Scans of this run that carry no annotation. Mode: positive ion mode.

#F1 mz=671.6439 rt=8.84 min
185.1737 8
196.1751 8
231.1723 7
238.2194 9
245.2169 8
270.2366 7
310.3107 100
311.1786 7
311.3134 39
312.3192 10
321.2295 6
333.1682 6
339.2935 7
349.2804 11
350.2871 7
362.3418 87
363.3497 21
364.3559 11
367.2884 18
368.2714 7
368.2915 9
369.2893 8
370.3096 7
385.3075 10
386.3062 15
387.3142 8
393.7293 8
395.3365 6
447.3065 7
559.4930 12
569.8530 7
603.5056 12
613.2760 7
669.5128 7
669.5643 6
669.9286 9

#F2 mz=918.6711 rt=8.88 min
238.2345 3
267.2690 4
275.2358 4
306.0317 3
310.2914 3
311.2948 100
312.2977 20
325.2678 3
355.3267 3
443.3733 4
504.3035 3
533.2913 4
644.4757 4
677.9670 6
725.5668 4
753.5242 3
789.9940 7
792.2740 3
899.5718 3
916.6115 4
918.6707 4

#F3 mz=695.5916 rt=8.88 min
218.0854 9
237.2225 8
244.1993 10
252.2066 8
291.2235 9
312.2646 8
335.2897 9
336.3200 8
337.1035 15
339.1701 9
362.3374 13
384.3255 36
385.3234 13
386.3131 10
389.2854 11
395.3208 7
399.3155 18
411.3217 12
413.3383 9
417.3316 20
537.4950 8
549.4825 20
550.4939 26
551.4975 100
552.4972 11
561.3232 8
577.5206 7
618.1861 7
649.4563 9
659.3126 9
659.7024 7
681.6189 11
693.4681 15
693.6132 11
693.8021 8
695.5938 39

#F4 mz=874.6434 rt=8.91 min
283.2603 4
311.2941 100
312.3015 15
313.2998 4
443.3613 5
534.2938 4
681.5824 7
874.6555 4

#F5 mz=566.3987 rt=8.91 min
191.1436 100
192.1494 15
193.1538 20
225.1243 15
225.1722 15
227.1336 10
234.0365 31
239.1445 35
240.1474 12
251.0504 19
259.1259 11
265.1549 11
288.1291 12
295.2022 14
337.4139 18
346.1833 11
351.2711 14
353.2376 11
384.3086 15
399.0871 11
399.2695 40
401.2736 12
410.0988 22
414.0570 12
437.4924 13
449.1436 11
449.3407 13
472.3201 13
489.1211 10
507.4345 10
535.5226 12
563.1418 12
563.3724 19
563.4188 10
564.3928 11
564.5247 14

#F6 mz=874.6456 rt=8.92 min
177.1066 4
184.0703 4
204.1145 5
221.1388 8
259.1736 6
269.1396 4
273.1276 5
283.2668 5
311.2952 100
311.3456 5
312.2959 29
355.3137 5
424.1405 5
451.3368 5
502.3228 4
503.3728 4
508.3692 4
514.2654 5
515.2886 4
519.4456 5
520.0974 4
535.4556 4
553.3424 4
563.3060 4
595.5046 4
647.3924 4
686.8964 4
703.5657 7
725.5446 6
726.5554 7
747.0331 4
817.7463 6
832.7485 4
837.6520 4
867.7153 8
872.6002 4

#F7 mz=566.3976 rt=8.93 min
179.1075 10
185.1340 9
189.1256 9
191.1027 9
191.1418 100
202.2348 6
213.0998 12
222.1772 9
229.1442 9
239.1427 21
251.0646 11
278.1422 10
294.2740 10
295.2050 27
304.1637 13
308.2830 9
309.3304 11
311.2501 7
314.0352 9
331.2797 8
340.3078 7
356.2398 8
365.2233 8
399.2722 28
408.4546 10
416.0752 7
416.2731 4
422.4620 7
437.4932 8
463.1676 8
471.3160 7
505.4207 9
507.1943 8
523.4811 5
531.5158 5
548.4413 8

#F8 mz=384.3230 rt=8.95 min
171.1305 20
185.1366 45
203.1232 35
203.1784 34
218.1562 36
241.1128 30
241.1562 36
245.2242 28
304.2627 72
305.3088 13
327.2202 23
366.2788 24
379.2222 41
380.3190 29
382.3157 30
382.4417 31
384.3264 100

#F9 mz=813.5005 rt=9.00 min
185.0777 16
189.0536 14
204.1368 18
212.1381 16
221.0854 20
228.8999 13
229.1500 33
233.1511 16
251.2406 14
313.2256 13
334.1575 16
339.1815 30
357.1873 42
367.2994 13
403.3008 17
413.2138 34
449.2622 14
450.1711 15
457.2861 17
480.2607 13
497.3305 13
532.2647 17
544.3538 14
599.5305 18
641.3564 52
642.3558 19
659.3689 25
725.5673 20
739.3702 13
757.5020 16
809.4529 13
811.4357 15
811.5031 19
811.5480 21
811.7085 15
813.4951 100

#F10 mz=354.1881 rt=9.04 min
200.0543 5
201.9654 3
206.2085 2
208.1106 2
228.0482 27
229.0604 7
261.2241 3
265.1009 3
268.0784 11
269.0890 2
270.0844 2
270.2733 2
271.2720 3
272.1317 3
282.0913 5
283.7168 2
315.2090 3
354.1896 100

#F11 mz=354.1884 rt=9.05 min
198.0323 2
199.0432 4
201.9612 2
227.2552 1
228.0490 39
229.0500 9
254.0550 1
268.0802 9
271.1906 2
282.0902 3
283.1047 3
295.1779 2
299.1331 2
300.2104 2
301.1324 2
310.3754 1
313.3060 2
321.1588 3
335.3350 1
352.3912 1
354.1891 100

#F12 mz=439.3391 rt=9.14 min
167.9868 3
201.0953 4
216.0514 2
220.1094 3
222.1318 6
249.0587 2
256.2597 3
256.2966 4
257.1552 3
257.2308 3
277.2158 6
287.2105 3
313.1822 3
326.1092 3
328.2587 5
338.3386 10
339.2895 3
339.3497 5
341.2107 3
358.1425 4
381.1588 4
385.2282 4
418.3907 3
439.3392 100

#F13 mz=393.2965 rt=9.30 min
249.2172 6
281.1706 8
281.1915 7
345.0420 6
364.3508 7
372.3615 5
379.3030 4
391.2487 5
391.3077 21
393.2958 100

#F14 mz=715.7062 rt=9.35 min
270.2775 13
282.2790 3
325.2776 4
352.3559 93
353.3616 19
364.3552 96
365.3606 21
389.2572 4
539.4348 4
549.4922 4
575.5013 100
576.5074 35
577.5074 6

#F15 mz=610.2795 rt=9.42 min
189.1269 4
217.1596 9
281.1556 6
295.2057 100
296.2104 22
356.1138 11
357.1185 4
443.2912 6
554.2183 6
610.2798 19

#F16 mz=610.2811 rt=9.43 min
217.1603 9
281.1558 7
295.2058 100
296.2097 21
297.2130 3
356.1137 13
443.2968 7
444.2976 3
554.2186 4
610.2811 15

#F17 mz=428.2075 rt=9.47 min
167.9920 4
169.9887 3
191.1440 47
192.1455 7
205.1604 7
260.0195 46
261.0232 6
262.0182 3
316.0823 100
317.0854 22
318.0819 8
372.1438 75
373.1493 17
374.1404 7
426.4077 4
428.2065 95

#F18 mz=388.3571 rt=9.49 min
174.0876 8
213.1967 12
215.9488 13
231.0401 10
256.2551 7
274.1156 15
275.1219 11
284.2882 16
291.2733 12
294.2708 11
308.3001 15
310.0464 5
310.3185 9
311.3232 11
342.1948 12
350.1937 7
353.2855 6
370.2913 10
386.2511 13
386.3430 13
388.3598 100

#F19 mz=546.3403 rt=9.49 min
175.1091 7
175.1353 6
177.1292 6
191.1411 58
191.1721 7
192.1487 18
206.0985 100
207.1101 7
208.0071 7
208.0990 8
210.2032 8
251.0441 9
251.0879 9
263.0573 8
265.0777 6
280.1884 6
308.1750 7
314.1545 20
315.1581 6
356.2136 7
359.1809 9
371.2051 13
372.2110 6
377.1779 12
377.2321 6
381.2283 9
385.1610 7
386.1646 6
408.1952 6
419.1668 6
421.1684 7
476.3674 8
487.4372 5
543.5062 8
544.5215 7
546.3413 9

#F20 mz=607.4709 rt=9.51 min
191.0870 17
195.1719 17
217.1537 21
231.1241 15
253.1698 19
268.2128 14
277.1680 17
279.9363 14
289.0744 23
291.2617 15
294.1667 21
295.2040 51
299.2625 15
322.1600 20
327.2967 14
336.1900 15
362.2538 31
369.4067 21
379.2486 15
393.2985 14
403.3140 19
404.3177 18
430.3239 68
431.3177 15
436.1730 16
443.4429 14
464.3056 89
465.3119 25
496.3083 16
497.3555 15
509.3842 14
589.4487 41
604.5535 16
605.4588 15
605.5721 14
607.4650 100

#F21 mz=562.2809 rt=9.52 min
189.1280 3
191.1451 3
231.1735 4
233.1566 4
247.2057 100
248.2094 15
281.2960 7
282.2793 43
299.3046 6
309.3260 7
310.3105 37
327.3380 6
356.1140 12
395.2937 7
506.2168 5
562.2823 16

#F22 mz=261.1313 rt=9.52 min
187.0968 15
207.0877 5
218.0842 10
229.1462 14
230.1478 12
261.1314 100

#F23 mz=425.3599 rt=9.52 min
183.9466 8
189.1264 10
191.1482 18
203.1083 4
215.9574 8
217.9510 10
219.1128 8
224.0789 11
242.2036 8
258.1288 19
260.0190 50
261.2156 10
264.0899 5
274.9811 6
299.1624 27
300.1671 15
310.2111 9
310.3166 9
311.9364 8
314.1872 100
315.1912 18
316.0858 29
317.0852 7
322.0160 8
343.1811 20
355.2356 28
370.1305 7
370.2518 11
371.2488 22
372.1429 27
406.3592 10
408.3368 9
423.3849 6
423.4703 10
425.3599 91

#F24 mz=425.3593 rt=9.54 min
214.0121 9
219.2087 8
260.0181 18
299.1670 29
300.1719 10
301.2981 8
314.1891 34
316.0814 22
324.9964 9
335.1622 10
347.3494 9
355.2237 8
356.2422 8
370.2517 10
371.2642 5
372.1402 18
390.3705 9
393.2336 8
409.1067 6
411.3543 7
423.3193 9
423.3825 15
423.4718 23
425.3553 100

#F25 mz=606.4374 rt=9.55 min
175.1074 8
200.1463 6
216.1322 7
217.1207 6
230.1539 6
233.1333 6
235.1318 9
258.1493 15
259.1539 8
276.1596 37
277.1609 14
304.1554 31
305.1581 7
322.1680 100
323.1606 9
354.3351 7
359.1713 6
364.2428 5
385.2260 8
388.2760 6
392.2509 6
396.3869 10
397.1332 7
410.3047 6
416.2915 8
417.2705 7
425.2464 6
430.3309 12
434.2847 30
435.2940 7
440.1747 7
464.3114 16
465.2026 6
494.3086 11
546.4142 7
606.4399 31

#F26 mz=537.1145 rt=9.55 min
314.0657 23
370.1290 100
371.1336 31
372.1252 11

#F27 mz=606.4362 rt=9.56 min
177.1420 5
235.1372 8
248.0149 4
256.2317 4
268.1924 4
276.1598 26
277.1629 8
278.1640 7
280.1532 5
287.1500 5
294.1011 4
304.1528 26
305.1515 7
322.1636 100
323.1664 27
323.2751 4
342.2124 4
356.1126 5
357.3651 4
364.2855 4
366.2558 4
394.2878 4
430.3149 9
431.3286 7
432.3292 4
434.2928 35
435.3024 5
465.3101 6
465.3531 4
546.4197 10
547.4418 5
549.2330 4
589.4644 5
591.6035 4
603.5936 5
606.4333 11

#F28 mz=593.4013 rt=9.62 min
175.1413 3
191.1470 4
195.0664 10
211.0647 4
213.0752 12
231.0236 4
255.1274 4
269.2355 4
275.0507 4
279.1761 4
280.1735 4
282.1266 4
293.1968 7
294.1344 4
309.2560 3
316.1749 3
332.0919 5
339.3253 20
339.3594 4
426.2793 9
479.2716 9
481.2874 9
482.2793 4
513.3905 5
527.5273 4
531.3678 4
533.3908 11
534.2657 4
534.3864 4
590.3514 5
590.4411 7
590.4779 6
590.5692 9
591.3860 24
591.4540 8
593.4065 100

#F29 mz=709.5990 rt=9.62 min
233.2272 4
234.2343 8
239.2425 5
240.2419 6
294.2772 8
295.2849 5
325.2768 4
348.2865 6
354.3801 6
357.2877 5
365.3202 13
375.2990 35
376.2923 14
377.2893 4
393.3102 26
394.2976 19
395.2917 9
411.3229 78
412.3187 27
413.3259 8
429.3323 48
430.3353 12
563.5023 24
564.5052 57
565.5097 100
566.5112 34
622.4995 4
672.5626 4
689.5812 5
690.5833 5
707.1635 34
707.3989 6
707.5126 4
707.5934 54
707.8953 8
709.5984 9

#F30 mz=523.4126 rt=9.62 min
190.0863 10
190.1263 14
191.1162 10
192.1112 9
206.1114 9
216.1975 8
217.1030 13
220.1291 10
243.0114 11
247.9336 11
250.1475 67
251.1472 27
252.1417 13
273.1026 14
278.1415 23
279.1361 15
284.1482 9
296.1459 17
297.1620 12
309.2085 9
320.1573 11
341.2187 9
343.2017 9
358.3011 14
370.2139 10
414.3991 11
471.2658 9
502.2751 10
503.2924 9
505.3982 34
506.4088 17
520.4035 9
520.5068 12
521.4029 15
521.4868 15
523.4119 100

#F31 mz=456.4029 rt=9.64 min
171.1171 6
175.0165 30
175.1514 7
176.0199 9
185.1321 8
187.1446 6
191.1757 7
198.1112 6
201.1686 5
202.1657 5
214.1202 6
214.9860 10
217.1435 5
227.1800 7
229.0682 7
229.1903 4
239.2318 9
247.2464 8
257.2628 3
271.2224 4
275.2354 5
283.2664 100
284.2874 8
285.2750 9
287.2295 6
337.1705 6
343.3372 6
345.2064 7
367.1632 7
393.3466 5
409.3548 9
413.2435 5
429.4152 6
453.3390 6
454.4352 5

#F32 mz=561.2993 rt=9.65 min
173.1370 5
189.1620 13
191.1439 5
197.1363 17
233.1557 6
247.2061 57
247.2404 5
248.2084 13
251.0553 5
261.2208 5
267.2182 10
276.2378 5
281.3033 5
282.2795 35
295.2084 100
296.2114 16
297.2152 13
310.3115 51
312.2348 10
313.2446 10
314.2252 7
337.2491 6
341.1591 5
356.1141 16
360.3258 15
377.1862 6
390.2265 6
391.2330 5
394.3121 25
395.2997 15
396.3018 8
397.3116 6
410.1717 5
453.3947 7
503.3223 8
558.4906 8

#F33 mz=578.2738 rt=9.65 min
189.1270 13
193.0857 5
207.1376 100
220.0043 5
221.1037 5
243.0996 7
251.0531 6
259.2424 6
278.1751 7
299.1648 17
318.0982 5
322.2012 6
324.3268 5
336.3241 5
341.2108 5
346.2931 6
352.2783 5
353.2454 5
356.1129 30
356.2441 5
357.1212 19
358.1030 5
377.2816 6
452.2760 5
464.3093 5
466.1517 6
467.1551 16
498.3043 5
522.2173 60
523.2141 33
524.2150 6
525.2187 5
531.3049 6
575.5072 16
575.9802 5
576.5091 5

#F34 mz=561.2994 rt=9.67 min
191.1415 8
197.1367 14
199.1382 7
247.2051 33
261.2150 7
262.2190 9
277.1946 15
281.2891 8
282.2781 24
283.2892 8
284.2919 6
285.0522 7
285.3463 9
295.2093 100
296.2123 30
299.1956 7
309.3231 7
310.3091 29
347.1686 7
360.3370 21
362.3154 9
363.1835 7
365.7901 6
366.3692 8
367.3832 7
377.2277 6
394.3091 59
395.3227 20
401.2845 7
417.2680 7
429.3983 9
479.3478 8
482.2743 7
518.3881 6
545.5435 9
559.3787 6

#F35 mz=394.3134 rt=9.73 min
169.9990 4
170.1535 7
177.1626 5
181.1576 8
191.1823 11
198.1852 7
205.1889 4
210.1886 5
213.1955 7
226.1306 6
226.2544 12
230.0621 4
238.2150 6
242.2599 4
249.1349 6
254.1587 5
256.2624 9
259.2086 7
269.2958 5
275.2829 5
276.2728 12
285.1870 5
290.1392 4
293.2851 8
310.3117 17
311.3055 9
312.3285 12
321.0008 5
322.3286 4
337.3290 4
354.2759 5
365.3503 4
366.1520 6
377.3747 5
391.8127 5
392.3896 100

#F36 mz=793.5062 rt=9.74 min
180.0274 3
184.0707 3
187.1548 3
190.1664 3
219.2056 3
223.1507 3
228.1088 3
237.1381 5
266.9071 3
284.0167 3
284.2996 3
308.1377 3
313.2343 6
314.2663 3
316.2502 3
318.0939 3
318.1767 3
355.2053 3
360.2012 2
366.3669 10
383.8780 3
401.2424 3
447.2979 3
504.4716 3
535.3275 5
563.5241 3
588.4893 2
604.5569 6
627.4204 3
722.5319 4
752.4982 3
759.5460 3
790.6414 3
790.7079 3
791.7278 4
793.5056 100

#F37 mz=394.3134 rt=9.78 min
182.1579 6
184.1701 4
198.1858 9
199.1820 3
217.1688 4
223.2079 3
224.2031 9
227.1355 4
238.2240 3
241.2327 4
266.2415 4
268.2937 5
275.2737 20
276.2729 3
280.2539 5
292.3040 4
293.2897 8
294.2881 6
308.2945 4
310.3099 24
311.3086 7
336.3565 3
392.3898 100

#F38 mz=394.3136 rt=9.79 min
167.9941 12
182.1604 6
184.1721 7
186.1880 5
194.1926 6
196.1695 10
198.1845 6
199.1937 5
199.9688 5
208.2088 5
212.2047 5
221.2245 4
224.1974 4
225.1975 4
234.2237 4
238.2190 5
240.2300 6
252.2362 6
256.2608 6
266.2562 4
268.3025 4
275.2744 17
280.2615 11
281.1680 4
292.3000 4
293.2824 4
310.3090 19
311.3100 16
312.3267 10
321.1435 4
332.1562 5
346.1246 5
348.2650 4
350.3469 7
392.2110 12
392.3874 100

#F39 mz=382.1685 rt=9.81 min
165.9784 3
166.9830 10
199.9656 100
200.9674 5
201.9621 14
284.2948 23
285.2966 5

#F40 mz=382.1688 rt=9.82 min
165.9784 5
166.9855 3
199.9662 100
200.9676 7
201.9612 10
284.2944 12

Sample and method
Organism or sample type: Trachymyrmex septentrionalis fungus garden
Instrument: maXis
Method: C18 reversed phase, ESI, maXis Q-TOF
Material: fungus garden
Extract: dichloromethane/methanol
Data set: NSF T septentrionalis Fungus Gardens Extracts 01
